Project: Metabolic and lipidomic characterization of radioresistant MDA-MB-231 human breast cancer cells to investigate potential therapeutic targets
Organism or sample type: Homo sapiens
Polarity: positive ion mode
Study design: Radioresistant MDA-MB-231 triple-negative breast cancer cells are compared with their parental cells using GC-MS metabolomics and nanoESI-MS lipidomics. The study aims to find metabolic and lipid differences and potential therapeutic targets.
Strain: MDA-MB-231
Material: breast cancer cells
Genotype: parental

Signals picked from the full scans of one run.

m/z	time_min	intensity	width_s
792.5	1.38	2.0e4	5
744.6	1.38	2.0e4	5
561.1	1.38	1.8e4	4
982.8	1.38	1.8e4	1
837.5	1.38	1.7e4	1
718.5	1.39	2.8e4	7
576.8	1.39	2.4e4	16
577.5	1.39	2.2e4	15
798.6	1.39	2.0e4	8
772.8	1.39	2.0e4	2
1068.9	1.39	1.7e4	4
615.4	1.39	1.7e4	1
986.5	1.39	2.3e4	8
799.3	1.39	2.3e4	2
821.6	1.39	1.6e4	1
703.8	1.39	1.6e4	3
617.3	1.39	2.2e4	2
775.7	1.39	1.9e4	8
504.6	1.39	1.8e4	3
684.1	1.39	1.8e4	3
816.6	1.39	2.7e4	8
790.8	1.39	2.7e4	9
821.1	1.39	2.5e4	12
612.2	1.39	2.0e4	3
1045.2	1.39	1.8e4	3
537.1	1.39	1.8e4	6
976.7	1.39	1.8e4	3
1155.9	1.39	1.7e4	3
718.4	1.39	2.5e4	7
822.2	1.39	2.2e4	4
831.4	1.39	2.1e4	2
580.6	1.39	2.0e4	1
811.5	1.39	2.0e4	3
680.2	1.39	1.7e4	1
800.2	1.40	3.3e4	3
1036.1	1.40	3.3e4	19
774.8	1.40	2.3e4	6
1070.4	1.40	2.1e4	3
805.7	1.40	2.0e4	2
607.9	1.40	2.0e4	11
562.5	1.40	1.8e4	1
791.5	1.40	1.6e4	2
1036.7	1.40	3.0e4	9
706.5	1.40	2.5e4	3
798.8	1.40	2.3e4	11
685.1	1.40	2.1e4	3
1043.4	1.40	1.8e4	2
1086.6	1.40	1.7e4	2
1008.2	1.40	1.6e4	2
676.5	1.40	1.6e4	2
768.5	1.40	2.5e4	6
611.3	1.40	2.4e4	1
703.5	1.40	2.4e4	15
593.0	1.40	2.2e4	6
608.5	1.40	2.2e4	8
812.2	1.40	1.9e4	4
1016.6	1.40	1.6e4	1
783.9	1.40	1.6e4	2
532.2	1.40	3.2e4	8
795.3	1.40	2.6e4	1
823.1	1.40	2.5e4	2
626.6	1.40	2.4e4	3
593.9	1.40	2.0e4	6
616.1	1.40	1.7e4	2
960.5	1.40	1.7e4	3
777.3	1.40	1.6e4	6
614.2	1.40	1.6e4	3
610.6	1.40	3.4e4	13
785.8	1.40	3.3e4	1
611.3	1.40	2.7e4	5
1040.4	1.40	2.4e4	3
985.4	1.40	2.4e4	8
1035.5	1.40	2.3e4	6
748.4	1.40	2.2e4	7
532.5	1.40	2.1e4	2
641.5	1.40	2.1e4	5
808.7	1.41	2.6e4	2
625.0	1.41	2.5e4	5
823.7	1.41	1.7e4	2
1157.0	1.41	1.6e4	1
564.1	1.41	2.7e4	7
799.8	1.41	2.6e4	8
721.4	1.41	2.5e4	5
772.5	1.41	2.0e4	13
822.5	1.41	1.9e4	7
504.6	1.41	1.9e4	2
627.0	1.41	1.8e4	10
1039.6	1.41	1.6e4	1
1018.9	1.41	2.2e4	4
580.0	1.41	2.2e4	10
686.9	1.41	2.1e4	4
813.5	1.41	2.0e4	8
624.0	1.41	2.0e4	6
616.4	1.41	1.8e4	1
676.2	1.41	1.8e4	7
780.9	1.41	1.6e4	2
822.9	1.41	2.2e4	2
1015.0	1.41	2.2e4	2
824.9	1.41	2.0e4	4
1155.4	1.41	1.9e4	1
